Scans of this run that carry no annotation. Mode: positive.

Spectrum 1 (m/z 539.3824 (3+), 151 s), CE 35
<pre>
(173.462, 100)
(177.111, 47)
(1395.985, 42)
(548.904, 41)
(922.457, 41)
(1602.198, 39)
(274.050, 36)
(296.077, 35)
(903.569, 35)
(200.622, 32)
(249.741, 31)
(219.670, 30)
(149.178, 28)
(205.145, 28)
(159.094, 25)
</pre>

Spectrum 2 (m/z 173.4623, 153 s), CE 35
<pre>
(55.054, 100)
(70.065, 96)
(100.111, 60)
(98.050, 52)
(152.883, 50)
</pre>

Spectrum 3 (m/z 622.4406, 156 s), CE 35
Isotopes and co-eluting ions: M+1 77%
<pre>
(184.072, 100)
(89.059, 15)
(86.096, 10)
(622.442, 10)
(133.085, 10)
(177.111, 5)
(124.999, 5)
(87.044, 4)
(221.138, 3)
</pre>

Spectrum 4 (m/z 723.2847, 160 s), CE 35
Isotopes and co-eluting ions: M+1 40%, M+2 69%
<pre>
(139.136, 100)
(140.144, 70)
(96.081, 30)
(423.249, 18)
(188.201, 11)
(254.065, 9)
(250.124, 8)
(98.096, 4)
(97.089, 3)
(236.054, 3)
(240.039, 2)
(84.081, 2)
</pre>

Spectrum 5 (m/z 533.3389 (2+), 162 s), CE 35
<pre>
(133.085, 100)
(177.111, 47)
(173.460, 28)
(199.124, 23)
(221.137, 20)
(828.511, 10)
(309.189, 9)
(723.434, 9)
(516.311, 9)
(155.098, 9)
(767.461, 9)
(872.538, 8)
(265.164, 8)
(353.216, 7)
(243.151, 6)
(229.651, 6)
(784.488, 6)
(740.464, 6)
</pre>

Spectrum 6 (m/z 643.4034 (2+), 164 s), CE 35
<pre>
(133.085, 100)
(173.456, 33)
(221.137, 32)
(177.111, 32)
(173.466, 31)
(199.124, 14)
(635.392, 10)
(916.564, 10)
(229.651, 8)
(634.888, 8)
(313.307, 8)
(928.736, 8)
(309.190, 7)
(265.164, 7)
(243.150, 7)
(631.024, 7)
(630.293, 7)
(134.089, 6)
</pre>

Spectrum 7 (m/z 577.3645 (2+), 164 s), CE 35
<pre>
(173.456, 100)
(133.085, 83)
(173.466, 79)
(177.112, 30)
(1089.778, 20)
(282.405, 19)
(265.164, 17)
(399.369, 17)
(233.217, 17)
(189.296, 17)
(431.857, 16)
(364.290, 16)
(184.074, 15)
(146.635, 15)
(169.815, 14)
(245.537, 14)
(158.239, 14)
(156.085, 12)
</pre>

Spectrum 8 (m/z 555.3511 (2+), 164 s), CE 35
<pre>
(133.085, 100)
(177.111, 81)
(221.138, 67)
(147.363, 47)
(147.353, 45)
(173.459, 40)
(147.344, 35)
(980.571, 28)
(147.373, 28)
(147.382, 28)
(196.219, 27)
(587.466, 26)
(741.727, 26)
(292.956, 25)
(344.973, 25)
(666.453, 25)
(155.600, 25)
(484.737, 24)
</pre>

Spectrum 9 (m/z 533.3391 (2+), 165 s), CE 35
<pre>
(133.085, 100)
(173.457, 39)
(177.111, 36)
(221.137, 31)
(173.467, 16)
(199.125, 14)
(740.455, 11)
(723.438, 11)
(309.189, 11)
(679.407, 10)
(353.216, 10)
(591.358, 10)
(155.098, 9)
(811.481, 9)
(768.462, 9)
(327.200, 9)
(767.469, 8)
(872.540, 7)
</pre>

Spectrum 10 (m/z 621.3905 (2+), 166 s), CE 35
<pre>
(173.464, 100)
(133.085, 46)
(177.111, 25)
(221.137, 20)
(199.125, 20)
(173.455, 20)
(978.312, 16)
(422.397, 14)
(563.641, 14)
(698.485, 12)
(166.137, 12)
(457.906, 12)
(488.667, 12)
(437.387, 12)
(451.204, 11)
(380.015, 11)
(219.750, 11)
(301.394, 10)
</pre>

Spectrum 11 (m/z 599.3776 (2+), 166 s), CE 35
<pre>
(133.085, 100)
(177.111, 38)
(199.124, 32)
(147.361, 28)
(221.138, 25)
(147.340, 22)
(173.458, 21)
(237.546, 20)
(1004.624, 19)
(173.465, 18)
(439.853, 18)
(759.622, 17)
(286.975, 17)
(418.700, 17)
(156.139, 17)
(194.304, 16)
(439.911, 16)
(401.880, 16)
</pre>

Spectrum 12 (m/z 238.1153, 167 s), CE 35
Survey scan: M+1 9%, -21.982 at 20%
<pre>
(238.115, 100)
(109.052, 9)
(99.008, 6)
(220.134, 6)
(67.990, 6)
(83.893, 6)
(119.039, 5)
</pre>

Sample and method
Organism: Homo sapiens
Mass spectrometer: Obitrap ID-X Tribrid
Sample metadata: decomposition stage: Fresh; method: HILIC, positive ESI, metabolomics; time: 2-10 days (fresh, pre-placement); material: tibial bone; clinical group: deceased body donor
Study: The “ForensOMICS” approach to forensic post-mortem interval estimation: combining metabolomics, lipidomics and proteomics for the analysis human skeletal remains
